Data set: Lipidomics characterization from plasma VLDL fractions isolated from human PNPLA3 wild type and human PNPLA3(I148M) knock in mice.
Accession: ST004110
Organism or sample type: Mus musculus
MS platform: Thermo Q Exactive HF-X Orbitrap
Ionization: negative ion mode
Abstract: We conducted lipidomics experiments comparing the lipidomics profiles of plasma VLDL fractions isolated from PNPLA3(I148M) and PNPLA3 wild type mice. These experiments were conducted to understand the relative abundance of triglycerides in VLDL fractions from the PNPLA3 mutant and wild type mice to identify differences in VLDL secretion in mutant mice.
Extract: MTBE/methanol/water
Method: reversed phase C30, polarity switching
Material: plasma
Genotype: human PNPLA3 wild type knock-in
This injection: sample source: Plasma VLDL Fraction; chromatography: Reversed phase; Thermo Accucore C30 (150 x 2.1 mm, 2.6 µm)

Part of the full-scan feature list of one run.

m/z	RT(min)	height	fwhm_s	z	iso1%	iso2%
560.8764	12.77	3.4e5	5	-	-	-
248.8977	12.80	7.0e5	9	-	-	-
802.5621	12.84	8.6e6	11	1	46	13
604.8519	12.84	2.4e5	67	-	-	-
870.5493	12.86	4.1e5	12	1	49	-
346.8721	12.90	1.3e6	5	-	-	-
348.8698	12.91	9.0e5	5	-	-	-
560.8764	12.91	3.6e5	5	-	-	-
828.5779	12.95	5.6e5	12	1	59	20
249.0467	12.98	8.8e5	26	-	-	-
248.9494	13.02	2.6e5	28	-	-	-
248.9447	13.06	3.5e5	16	-	-	-
248.9013	13.08	8.6e5	25	-	-	-
371.1189	13.17	4.4e5	27	-	-	-
606.8494	13.18	2.2e5	84	-	-	-
797.6061	13.21	3.3e7	10	1	46	13
865.5936	13.21	1.3e6	10	1	46	14
426.9682	13.21	8.7e5	15	-	-	-
933.5816	13.21	3.6e5	12	1	48	-
470.9393	13.21	2.5e5	17	-	-	-
796.6001	13.23	2.1e6	10	-	-	-
885.5517	13.23	6.6e5	7	1	56	-
504.9005	13.23	4.7e5	14	1	14	56
502.9033	13.23	4.2e5	10	-	-	-
516.9189	13.23	3.4e5	14	1	18	100
737.5829	13.23	3.0e5	10	1	34	-
468.9421	13.23	3.0e5	11	-	-	-
552.8773	13.23	2.8e5	12	-	-	-
586.9036	13.23	2.7e5	73	1	23	-
330.1121	13.23	2.6e5	16	1	28	-
538.8613	13.23	2.6e5	12	-	-	-
249.0448	13.27	8.2e5	20	-	-	-
828.5780	13.27	4.7e5	12	1	60	20
249.0061	13.27	3.2e5	10	-	-	-
570.8909	13.27	2.7e5	23	1	26	-
346.8722	13.34	1.3e6	4	-	-	-
348.8699	13.34	9.1e5	4	-	-	-
356.9011	13.34	4.4e5	4	-	-	-
560.8764	13.34	3.8e5	4	-	-	-
572.8880	13.34	2.9e5	64	-	-	-
248.9406	13.36	3.5e5	16	-	-	-
249.0020	13.40	2.8e5	15	-	-	-
248.9648	13.47	8.4e5	6	-	-	-
249.0487	13.50	6.6e5	19	-	-	-
709.5535	13.54	2.4e6	8	1	41	11
248.9447	13.54	2.6e5	15	-	-	-
248.9930	13.61	5.2e5	104	-	-	-
296.9819	13.61	2.6e5	153	-	-	-
248.9015	13.64	8.9e5	29	-	-	-
249.0408	13.64	3.7e5	6	-	-	-
248.8978	13.65	6.5e5	12	-	-	-
663.5697	13.87	3.0e5	19	1	40	-
248.9392	13.89	3.8e5	16	-	-	-
248.8977	13.90	6.8e5	19	-	-	-
248.9014	13.92	8.9e5	11	-	-	-
878.5935	14.01	9.0e5	11	1	61	15
248.9444	14.01	3.3e5	34	-	-	-
778.5622	14.05	3.6e5	12	-	-	-
346.8722	14.06	8.8e5	4	-	-	-
249.0456	14.06	8.8e5	38	-	-	-
348.8698	14.06	7.5e5	4	-	-	-
212.9106	14.06	3.3e5	6	-	-	-
249.0063	14.11	3.6e5	61	-	-	-
248.9031	14.17	8.3e5	23	-	-	-
804.5779	14.18	3.1e6	12	1	48	14
249.0418	14.20	6.4e5	14	-	-	-
346.8722	14.27	1.1e6	4	-	-	-
348.8699	14.27	7.0e5	4	-	-	-
356.9011	14.27	3.5e5	5	-	-	-
560.8757	14.27	2.3e5	7	-	-	-
248.9447	14.35	2.6e5	12	-	-	-
854.5936	14.42	2.8e6	11	1	48	15
249.0499	14.51	4.8e5	9	-	-	-
1095.8551	14.52	4.1e5	9	1	75	21
249.0017	14.52	3.2e5	7	-	-	-
248.9407	14.52	3.1e5	26	-	-	-
1027.8680	14.54	2.4e6	10	1	73	25
346.8721	14.55	9.2e5	7	-	-	-
348.8698	14.55	6.2e5	8	-	-	-
1017.8385	14.55	2.4e5	8	-	-	-
1007.8990	14.57	3.6e5	8	1	67	22
830.5937	14.65	3.2e6	11	1	51	15
248.9644	14.65	9.0e5	16	-	-	-
248.8977	14.65	6.7e5	9	-	-	-
249.0459	14.67	8.5e5	41	-	-	-
212.9106	14.67	5.0e5	3	-	-	-
766.5403	14.68	3.5e5	8	1	68	-
248.9535	14.70	4.0e5	10	-	-	-
346.8721	14.73	7.3e5	6	-	-	-
348.8699	14.73	5.9e5	5	-	-	-
248.9046	14.77	6.6e5	27	-	-	-
249.0018	14.89	3.3e5	37	-	-	-
742.5408	14.92	2.4e5	8	1	53	-
248.9011	14.93	7.9e5	8	-	-	-
249.0472	14.96	8.3e5	10	-	-	-
346.8721	15.04	9.7e5	8	-	-	-
348.8697	15.04	7.4e5	7	-	-	-
560.8762	15.04	2.5e5	10	-	-	-
856.6088	15.07	3.2e5	12	1	41	-
248.9407	15.09	3.5e5	39	-	-	-
248.9449	15.11	2.9e5	51	-	-	-
249.0059	15.17	3.1e5	57	-	-	-
346.8721	15.19	9.7e5	5	-	-	-
348.8698	15.19	7.3e5	5	-	-	-
356.9011	15.19	3.3e5	5	-	-	-
249.0415	15.21	5.1e5	21	-	-	-
248.9058	15.33	3.9e5	16	-	-	-
249.0490	15.35	6.8e5	24	-	-	-
248.9391	15.41	3.0e5	9	-	-	-
257.9394	15.42	2.2e5	168	-	-	-
249.0494	15.55	6.2e5	6	-	-	-
248.8981	15.57	7.5e5	11	-	-	-
249.0414	15.66	5.3e5	9	-	-	-
249.0090	15.69	2.2e5	19	-	-	-
346.8722	15.72	1.1e6	8	-	-	-
348.8698	15.72	9.9e5	8	-	-	-
248.9407	15.72	3.8e5	100	-	-	-
356.9012	15.72	3.5e5	8	-	-	-
560.8762	15.72	2.9e5	9	-	-	-
248.8975	15.73	7.1e5	4	-	-	-
346.8722	15.85	8.0e5	5	-	-	-
348.8698	15.85	5.0e5	5	-	-	-
855.6606	15.89	2.7e5	10	-	-	-
832.6094	15.91	4.9e5	11	1	45	-
248.9048	16.00	5.9e5	24	-	-	-
249.0418	16.02	5.9e5	9	-	-	-
248.9021	16.05	8.4e5	12	-	-	-
248.9493	16.22	2.6e5	113	-	-	-
346.8721	16.29	9.4e5	8	-	-	-
348.8698	16.35	6.2e5	8	-	-	-
249.0062	16.35	3.4e5	138	-	-	-
356.9013	16.35	3.1e5	8	-	-	-
560.8763	16.35	2.5e5	8	-	-	-
346.8721	16.49	5.7e5	4	-	-	-
348.8699	16.49	5.0e5	4	-	-	-
249.0421	16.52	6.7e5	26	-	-	-
248.9046	16.54	6.8e5	26	-	-	-
248.9008	16.58	9.1e5	53	-	-	-
248.9930	16.60	4.7e5	87	-	-	-
560.8758	16.83	2.2e5	11	-	-	-
346.8721	16.85	9.3e5	4	-	-	-
248.8975	16.85	7.4e5	19	-	-	-
348.8698	16.85	6.5e5	4	-	-	-
356.9012	16.85	2.8e5	9	-	-	-
346.8720	16.92	6.3e5	4	-	-	-
242.9436	16.93	5.5e5	376	-	-	-
248.9494	16.93	2.5e5	19	-	-	-
249.0494	16.95	6.0e5	12	-	-	-
857.6771	17.01	1.2e6	10	1	52	14
212.9105	17.01	2.7e5	5	-	-	-
226.9657	17.10	3.0e5	338	-	-	-
248.8970	17.11	5.6e5	6	-	-	-
713.6216	17.13	6.8e5	7	1	53	12
781.6092	17.15	3.5e5	8	1	50	-
212.9105	17.17	3.3e5	5	-	-	-
346.8721	17.18	6.4e5	4	-	-	-
348.8699	17.18	4.5e5	4	-	-	-
831.6617	17.26	5.3e5	9	1	54	17
249.0490	17.27	6.7e5	6	-	-	-
348.8699	17.27	4.6e5	5	-	-	-
346.8721	17.29	6.0e5	4	-	-	-
248.9494	17.37	2.5e5	14	-	-	-
346.8721	17.39	5.3e5	4	-	-	-
348.8699	17.39	3.6e5	4	-	-	-
346.8721	17.54	5.2e5	8	-	-	-
348.8697	17.55	3.8e5	9	-	-	-
248.9644	17.58	1.0e6	11	-	-	-
248.8973	17.61	5.5e5	17	-	-	-
249.0455	17.65	8.8e5	81	-	-	-
346.8722	17.68	6.0e5	14	-	-	-
348.8699	17.68	4.6e5	6	-	-	-
248.9493	17.74	2.8e5	22	-	-	-
481.4634	17.77	2.5e5	54	-	-	-
249.0500	17.89	5.8e5	10	-	-	-
248.9041	17.94	7.1e5	5	-	-	-
248.9585	17.97	6.9e5	8	-	-	-
1011.8724	17.98	5.2e5	6	1	59	28
346.8722	18.02	6.9e5	4	-	-	-
249.0428	18.05	8.3e5	8	-	-	-
249.0496	18.08	5.5e5	3	-	-	-
248.8965	18.11	4.4e5	4	-	-	-
248.9494	18.16	2.2e5	27	-	-	-
248.9007	18.19	9.1e5	10	-	-	-
346.8722	18.21	4.0e5	4	-	-	-
346.8722	18.30	6.6e5	5	-	-	-
348.8699	18.30	5.1e5	4	-	-	-
249.0057	18.32	3.2e5	23	-	-	-
249.0453	18.33	8.8e5	15	-	-	-
248.8972	18.35	6.3e5	11	-	-	-
859.6929	18.35	2.6e5	10	1	67	-
248.9001	18.45	7.9e5	6	-	-	-
346.8721	18.45	7.2e5	7	-	-	-
348.8699	18.45	4.6e5	7	-	-	-
1011.8730	18.49	8.8e5	6	1	70	26
248.9493	18.64	2.6e5	37	-	-	-
346.8721	18.71	5.6e5	4	-	-	-
348.8698	18.71	3.9e5	7	-	-	-
248.9448	18.77	2.8e5	34	-	-	-
249.0434	18.80	8.3e5	24	-	-	-
248.9042	18.83	7.8e5	8	-	-	-
346.8721	18.83	5.5e5	5	-	-	-
348.8699	18.85	5.0e5	5	-	-	-
346.8722	19.01	3.5e5	5	-	-	-
248.9025	19.04	8.1e5	5	-	-	-
249.0019	19.11	2.9e5	24	-	-	-
694.6367	19.11	2.9e5	5	1	43	-
249.0458	19.13	8.7e5	11	-	-	-
509.4943	19.13	2.3e5	42	-	-	-
249.0059	19.14	3.3e5	43	-	-	-
248.9615	19.19	3.7e6	46	-	-	-
248.9008	19.23	8.5e5	16	-	-	-
249.0019	19.38	2.6e5	21	-	-	-
249.0440	19.39	8.1e5	11	-	-	-
346.8722	19.39	4.6e5	7	-	-	-
249.0502	19.42	5.0e5	6	-	-	-
348.8698	19.42	3.3e5	8	-	-	-
248.9409	19.42	2.8e5	18	-	-	-
249.0421	19.45	6.4e5	7	-	-	-
249.0064	19.57	3.0e5	19	-	-	-
248.9012	19.60	8.3e5	14	-	-	-
346.8722	19.60	4.9e5	6	-	-	-
348.8699	19.61	3.7e5	4	-	-	-
249.0018	19.63	2.4e5	8	-	-	-
248.9386	19.67	3.1e5	13	-	-	-
248.8974	19.68	5.5e5	7	-	-	-
249.0450	19.76	8.2e5	14	-	-	-
248.9055	19.77	4.3e5	7	-	-	-
348.8699	19.87	4.0e5	4	-	-	-
346.8722	19.87	3.7e5	12	-	-	-
249.0417	19.89	5.6e5	9	-	-	-
249.0056	19.99	2.9e5	15	-	-	-
248.9494	19.99	2.4e5	18	-	-	-
248.9065	20.03	3.0e5	4	-	-	-
249.0421	20.14	6.6e5	4	-	-	-
346.8722	20.22	4.5e5	9	-	-	-
348.8697	20.22	2.9e5	6	-	-	-
248.8974	20.30	6.5e5	19	-	-	-
249.0413	20.37	5.7e5	12	-	-	-
248.9444	20.37	3.1e5	17	-	-	-
249.0063	20.38	3.4e5	6	-	-	-
344.9795	20.46	6.4e5	234	-	-	-
249.0018	20.46	3.3e5	30	-	-	-
248.9400	20.47	3.1e5	12	-	-	-
468.9420	20.49	2.3e5	21	-	-	-
248.9972	20.51	3.2e5	114	-	-	-
248.8973	20.63	6.1e5	6	-	-	-
346.8722	20.63	2.9e5	5	-	-	-
249.0060	20.71	3.5e5	8	-	-	-
248.9493	20.72	2.4e5	9	-	-	-
249.0411	20.76	5.5e5	6	-	-	-
248.9014	20.78	9.5e5	64	-	-	-
249.0488	20.81	8.0e5	10	-	-	-
468.9419	20.82	2.4e5	27	-	-	-
249.0043	20.85	4.1e5	27	-	-	-
516.9189	20.85	2.8e5	46	-	-	-
772.9586	20.85	2.5e5	15	-	-	-
248.9051	20.88	5.8e5	6	-	-	-
248.9929	20.89	5.9e5	406	-	-	-
248.8996	20.97	9.9e5	13	-	-	-
346.8721	21.01	3.4e5	11	-	-	-
348.8699	21.01	3.2e5	10	-	-	-
248.9449	21.01	3.0e5	6	-	-	-
248.8965	21.09	5.3e5	5	-	-	-
249.0469	21.17	8.8e5	23	-	-	-
504.9005	21.17	3.6e5	73	-	-	-
612.5644	21.17	2.5e5	14	-	-	-
249.0412	21.19	7.4e5	11	-	-	-
502.9035	21.19	3.6e5	25	-	-	-
518.9160	21.19	3.1e5	48	-	-	-
470.9393	21.19	2.5e5	16	-	-	-
506.8972	21.19	2.4e5	28	-	-	-
770.9621	21.20	3.1e5	50	-	-	-
253.1448	21.20	2.9e5	23	-	-	-
552.8770	21.22	2.5e5	23	-	-	-
353.9549	21.24	4.5e5	10	-	-	-
378.9187	21.24	2.6e5	9	-	-	-
248.9623	21.26	1.4e7	13	1	9	3
384.9358	21.26	3.7e6	12	1	9	-
520.9109	21.26	2.4e6	13	1	9	5
316.9482	21.26	1.3e6	10	-	-	-
452.9234	21.26	6.9e5	10	1	9	-
331.9729	21.26	4.7e5	12	-	-	-
306.9194	21.26	3.9e5	10	-	-	-
263.9854	21.27	5.2e5	16	-	-	-
374.9070	21.27	3.3e5	10	-	-	-
238.9317	21.27	2.6e5	8	-	-	-
310.9313	21.27	2.6e5	12	-	-	-
399.9601	21.27	2.4e5	10	-	-	-
442.8946	21.27	2.3e5	10	-	-	-
285.9673	21.27	2.3e5	9	-	-	-
280.9399	21.29	2.3e6	22	1	3	-
538.8613	21.29	2.5e5	17	-	-	-
467.9481	21.29	2.3e5	10	-	-	-
248.9851	21.33	1.2e6	83	-	-	-
346.8723	21.35	2.3e5	9	-	-	-
248.9405	21.36	3.2e5	14	-	-	-
248.9495	21.40	2.2e5	4	-	-	-
249.0417	21.44	6.5e5	19	-	-	-
248.9406	21.61	3.1e5	10	-	-	-
470.9392	21.63	2.2e5	19	-	-	-
520.9108	21.64	1.8e6	13	1	10	6
249.0016	21.64	3.0e5	11	-	-	-
248.9020	21.69	9.4e5	40	-	-	-
248.9039	21.77	6.8e5	5	-	-	-
248.9578	21.77	4.7e5	7	-	-	-
248.9445	21.85	3.2e5	33	-	-	-
249.0063	21.86	3.6e5	48	-	-	-
249.0497	21.98	5.6e5	12	-	-	-
248.9405	22.05	3.8e5	30	-	-	-
248.9053	22.08	5.3e5	13	-	-	-
280.9830	22.16	4.6e5	275	-	-	-
248.9972	22.23	2.7e5	15	-	-	-
230.9861	22.25	2.5e5	93	-	-	-
543.0274	22.28	2.8e5	67	-	-	-
527.4672	22.35	1.0e6	224	-	-	-
248.9020	22.35	9.4e5	140	-	-	-
611.5616	22.35	4.7e5	105	-	-	-
639.5933	22.35	3.8e5	78	1	49	-
513.4516	22.35	2.6e5	38	-	-	-
667.6243	22.37	2.8e5	54	-	-	-
541.4831	22.37	2.6e5	14	-	-	-
688.9584	22.38	2.9e5	132	-	-	-
426.9682	22.40	4.3e6	88	-	-	-
248.8974	22.41	6.8e5	16	-	-	-
249.0022	22.41	3.3e5	14	-	-	-
346.8722	22.44	2.6e5	17	-	-	-
249.0422	22.55	8.1e5	12	-	-	-
248.8972	22.55	6.4e5	8	-	-	-
248.9447	22.55	3.1e5	9	-	-	-
583.5302	22.61	6.1e5	131	-	-	-
249.0021	22.65	2.7e5	4	-	-	-
427.9716	22.71	4.1e5	90	-	-	-
555.4986	22.72	7.5e5	75	-	-	-
528.4702	22.72	4.3e5	53	-	-	-
248.9493	22.72	3.6e5	12	-	-	-
500.4393	22.72	3.0e5	41	-	-	-
584.5330	22.72	3.0e5	152	-	-	-
248.8984	22.75	7.8e5	4	-	-	-
537.5258	22.75	2.3e5	11	-	-	-
279.0868	22.77	3.2e6	11	1	8	31
247.1052	22.77	6.3e5	159	-	-	-
588.8985	22.77	3.6e5	10	-	-	-
346.9976	22.77	3.5e5	7	-	-	-
421.9424	22.77	2.4e5	11	-	-	-
248.9620	22.78	1.7e7	11	1	7	2
243.1100	22.78	4.7e6	25	-	-	-
286.0660	22.78	3.1e6	9	1	9	-
316.9482	22.78	2.3e6	7	1	8	-
289.1157	22.78	2.2e6	30	-	-	-
229.0942	22.78	1.9e6	65	-	-	-
452.9234	22.78	1.2e6	7	-	-	-
331.9729	22.78	8.1e5	7	-	-	-
263.9854	22.78	7.9e5	7	-	-	-
306.9193	22.78	6.7e5	7	-	-	-
353.9549	22.78	6.5e5	6	-	-	-
238.9318	22.78	4.0e5	8	-	-	-
287.0987	22.78	3.6e5	11	-	-	-
299.0977	22.78	3.5e5	16	-	-	-
442.8946	22.78	3.3e5	9	-	-	-
212.9877	22.78	3.3e5	7	-	-	-
399.9603	22.78	3.3e5	7	-	-	-
310.9312	22.78	2.6e5	7	-	-	-
510.8820	22.78	2.5e5	9	-	-	-
264.9344	22.78	2.3e5	10	-	-	-
357.1034	22.80	2.8e7	9	1	12	2
315.0927	22.80	6.3e6	11	1	9	-
329.1083	22.80	5.2e6	7	1	10	3
745.6119	22.80	2.6e6	14	1	48	15
343.0875	22.80	2.2e6	8	1	11	-
265.0713	22.80	1.7e6	9	1	10	29
275.1001	22.80	1.3e6	17	-	-	-
306.1060	22.80	1.0e6	36	-	-	-
371.1190	22.80	7.7e5	11	-	-	-
725.6429	22.80	4.9e5	191	1	58	18
244.0554	22.80	4.4e5	9	-	-	-
343.1240	22.80	4.2e5	10	-	-	-
372.1138	22.80	4.2e5	8	-	-	-
467.4476	22.80	3.6e5	29	2	86	-
355.0875	22.80	3.2e5	7	-	-	-
495.4792	22.80	2.8e5	14	-	-	-
369.1031	22.80	2.8e5	9	-	-	-
735.5826	22.80	2.6e5	18	1	48	37
397.3690	22.80	2.5e5	11	-	-	-
709.6472	22.80	2.5e5	11	1	60	-
237.0758	22.80	2.3e5	13	-	-	-
402.9851	22.80	2.2e5	6	-	-	-
439.8891	22.80	2.2e5	7	-	-	-
729.6169	22.81	1.9e6	11	1	48	15
248.9851	22.81	1.1e6	73	-	-	-
251.0916	22.81	5.9e5	9	-	-	-
374.9071	22.81	4.9e5	8	-	-	-
272.0506	22.81	4.3e5	10	-	-	-
481.4635	22.81	3.6e5	13	1	33	-
439.4161	22.81	3.4e5	13	1	38	-
1027.8671	22.81	3.3e5	25	1	79	37
701.5851	22.81	3.1e5	13	1	54	-
378.9186	22.81	3.1e5	7	-	-	-
321.9440	22.81	2.5e5	7	-	-	-
312.0429	22.83	1.8e6	39	1	10	-
383.0801	22.83	1.2e6	27	-	-	-
